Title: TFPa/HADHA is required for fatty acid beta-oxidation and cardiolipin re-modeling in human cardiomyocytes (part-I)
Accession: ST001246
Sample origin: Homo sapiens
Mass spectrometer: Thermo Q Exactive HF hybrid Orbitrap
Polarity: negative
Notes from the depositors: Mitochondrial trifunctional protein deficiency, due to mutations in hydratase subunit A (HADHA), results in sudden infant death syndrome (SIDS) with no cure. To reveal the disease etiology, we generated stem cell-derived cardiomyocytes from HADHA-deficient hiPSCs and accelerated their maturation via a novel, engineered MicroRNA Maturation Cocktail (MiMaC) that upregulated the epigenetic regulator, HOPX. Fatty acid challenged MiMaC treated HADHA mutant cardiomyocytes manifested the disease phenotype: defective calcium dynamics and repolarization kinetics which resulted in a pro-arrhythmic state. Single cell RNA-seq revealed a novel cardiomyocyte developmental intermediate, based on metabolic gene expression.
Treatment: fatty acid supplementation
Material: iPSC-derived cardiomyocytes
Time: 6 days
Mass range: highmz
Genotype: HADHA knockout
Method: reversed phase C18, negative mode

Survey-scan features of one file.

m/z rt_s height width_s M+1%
1565.0049 550 3.4e4 5 80
1299.9054 550 2.7e4 5 -
1637.9517 550 2.4e4 6 -
1627.9978 550 2.4e4 4 -
1663.9842 550 2.3e4 6 -
1541.9955 550 2.1e4 5 -
1664.9626 550 2.1e4 1 -
1659.9949 550 2.0e4 3 124
1667.0271 550 2.8e4 6 -
1666.0180 551 2.9e4 4 -
1660.0080 551 2.3e4 3 -
1409.9865 551 2.0e4 5 -
1652.0013 551 1.9e4 5 -
1607.0016 551 1.9e4 5 -
1528.0276 552 9.6e4 8 -
1586.0128 552 5.6e4 7 -
1436.0050 552 4.0e4 7 104
1389.9826 552 2.0e4 6 -
1266.9400 552 1.7e4 4 77
1410.9911 552 1.9e4 5 -
1508.0506 554 1.2e5 8 34
1529.0305 554 7.8e4 9 -
1292.9582 554 1.8e4 5 96
1442.0137 555 5.2e4 8 95
1415.9992 555 2.6e4 6 85
1462.0203 556 4.7e4 10 89
1710.4150 556 2.4e4 4 91
1684.3947 556 1.7e4 4 87
1412.0053 556 2.5e4 8 -
1683.3957 556 1.7e4 3 -
1468.0328 558 2.8e4 7 90
1413.0084 558 2.0e4 7 -
1532.0631 561 3.4e4 7 -
1439.0226 561 2.0e4 7 -
1351.9660 561 1.1e5 5 79
1508.9823 561 1.0e5 5 -
1485.9372 561 7.6e4 6 -
1457.9245 561 2.9e4 5 94
1414.0174 561 2.4e4 5 -
1421.9453 561 1.8e4 5 109
1448.9658 562 5.0e4 7 -
1493.9634 562 4.4e4 6 -
1373.9483 562 4.0e4 5 83
1533.0650 562 3.0e4 6 -
1565.9374 562 2.8e4 2 105
1584.9776 562 2.3e4 8 -
1523.0728 562 2.1e4 9 -
1481.9599 562 1.9e4 1 130
1542.8958 562 1.8e4 5 108
1534.9820 562 2.1e4 1 -
1486.9354 563 4.1e4 5 57
1589.9934 563 4.0e4 6 -
1575.9719 563 2.7e4 7 95
1415.0224 563 1.8e4 6 -
1404.2012 563 1.7e4 6 -
1447.9619 563 6.4e4 7 -
1488.9666 563 3.8e4 5 86
1558.9908 563 2.1e4 7 -
1380.9913 563 1.1e5 6 25
1483.9379 563 1.0e5 6 101
1530.9586 563 2.5e4 6 62
1507.9738 563 1.0e5 5 -
1590.9959 563 3.7e4 6 -
1565.9424 563 2.7e4 5 -
1568.9136 563 2.6e4 6 116
1459.9217 563 2.4e4 5 -
1583.9809 563 2.3e4 8 -
1524.0757 563 1.8e4 7 -
1403.7935 563 1.8e4 6 92
1441.9430 563 1.7e4 5 81
1509.9637 564 8.7e4 7 135
1494.9666 564 3.7e4 6 55
1557.9890 564 2.1e4 7 -
1409.0140 564 2.1e4 5 62
1541.8919 564 1.8e4 4 -
1440.0331 564 1.7e4 6 70
1529.9526 564 2.2e4 6 -
1511.9567 564 8.5e4 7 52
1593.9509 564 2.1e4 8 -
1595.9331 565 2.2e4 7 -
1520.9857 565 2.2e4 6 68
1556.9822 565 1.9e4 6 -
1533.9983 565 6.2e4 6 -
1591.9774 565 2.1e4 7 -
1473.9760 565 4.5e4 8 75
1592.9608 565 2.5e4 5 -
1514.9850 565 2.3e4 6 88
1535.9735 565 5.9e4 7 140
1535.0033 565 5.8e4 6 -
1519.9818 565 2.4e4 6 -
1500.9970 565 2.3e4 6 -
1594.9344 565 2.3e4 6 -
1616.0027 565 2.3e4 7 100
1601.9879 565 2.1e4 5 70
1555.9815 565 2.0e4 6 -
1564.9928 565 1.8e4 8 -
1596.9352 565 1.7e4 7 -
1619.9744 566 1.8e4 8 -
1542.0083 567 1.6e4 6 -
1560.0179 567 5.2e4 6 -
1545.9918 567 1.7e4 5 -
1298.9009 567 2.1e4 5 82
1618.9764 567 1.9e4 8 -
1546.9990 568 1.9e4 4 -
1582.0006 568 1.6e4 5 77
1499.9923 568 2.3e4 8 -
1504.0268 568 1.2e5 8 84
1561.0197 568 4.9e4 6 -
1460.0413 568 4.3e4 7 -
1562.0009 568 3.4e4 8 148
1586.0335 568 1.9e4 6 -
1642.0172 568 1.8e4 5 80
1530.0459 571 2.1e4 7 -
1508.0624 572 6.1e4 8 81
1785.4326 572 2.1e4 3 -
1418.0148 573 2.1e4 6 -
1531.0486 573 1.7e4 8 -
1419.0183 574 2.0e4 6 -
1381.0002 583 1.9e4 6 -
1406.0138 583 1.2e5 6 82
1427.9963 583 4.8e4 6 -
1454.0115 585 9.5e4 7 85
1429.0001 585 3.7e4 6 -
1484.0587 586 6.3e4 7 84
1506.0414 586 2.5e4 7 -
1481.0316 587 7.1e4 7 -
1486.0662 587 2.6e4 7 -
1507.0454 587 2.0e4 7 -
1480.0287 588 8.0e4 7 -
1434.0438 603 2.4e4 5 -
1409.0318 603 2.0e4 6 -
1435.0477 604 2.0e4 6 -
1482.0435 605 2.1e4 6 89
1460.0606 605 5.4e4 6 91
1408.0278 605 2.3e4 5 -
1238.0358 613 2.8e4 5 -
1212.0209 613 2.3e4 4 87
1239.0390 614 2.3e4 5 -
1214.0363 622 5.4e4 4 90
1240.0503 639 2.5e4 4 94
1216.0519 645 7.0e4 4 88
1242.0672 650 2.0e4 5 91
1797.3189 650 1.9e4 5 -
1554.2263 655 2.1e4 5 120
1218.0672 665 5.9e4 4 84
1244.0821 665 1.8e4 4 87
1294.9522 677 2.2e4 46 -
1250.9380 685 1.9e4 37 -
1337.9989 686 1.8e4 44 -
1224.9164 686 4.8e4 48 49
1295.9547 686 2.2e4 47 75
1336.9994 686 1.9e4 41 -
1469.1692 711 1.8e4 3 51
1468.1663 711 1.8e4 3 -
1300.0047 715 2.0e4 2 106
1496.2035 717 4.1e4 2 105
1284.8875 717 2.5e4 6 -
1470.1813 718 7.1e4 2 112
1446.1767 718 4.4e4 3 -
1456.2858 718 2.0e4 5 108
1447.1717 718 1.6e4 3 -
1222.9849 718 2.0e4 2 -
1221.9823 719 2.6e4 2 -
1258.8918 720 2.9e4 12 118
1373.9487 720 1.8e4 13 -
1252.9046 721 3.4e4 12 -
1297.9509 721 3.0e4 8 -
1372.9464 721 2.1e4 15 -
1236.1058 723 5.4e4 2 94
1371.9476 723 1.7e4 17 -
1297.9839 723 4.0e4 1 94
1212.0635 723 1.9e4 2 110
1502.6261 723 1.6e4 13 99
1238.1143 723 2.6e4 2 28
1498.2204 723 2.5e4 2 95
1222.0896 723 2.5e4 2 80
1473.2006 723 2.2e4 2 58
1472.2004 724 2.2e4 2 -
1517.6462 724 2.2e4 14 -
1282.8772 725 4.0e4 15 -
1258.1281 726 3.7e4 2 106
1294.9513 727 1.2e5 16 107
1253.8991 727 3.2e4 15 74
1516.6428 727 1.9e4 14 -
1383.9977 727 1.8e4 13 -
1330.9357 727 1.7e4 6 -
1504.1420 727 1.7e4 6 -
1373.9671 727 1.7e4 8 -
1284.0799 727 2.8e4 6 -
1310.9487 727 2.0e4 1 -
1307.8994 727 3.3e4 11 -
1322.0462 728 2.5e4 5 -
1308.1570 729 4.1e4 2 51
1559.6927 729 5.6e4 9 54
1545.6773 729 4.9e4 10 63
1297.9472 729 4.0e4 9 -
1496.1413 729 2.2e4 12 -
1530.6574 729 2.0e4 4 -
1354.9933 729 1.9e4 9 -
1244.2233 729 1.7e4 3 -
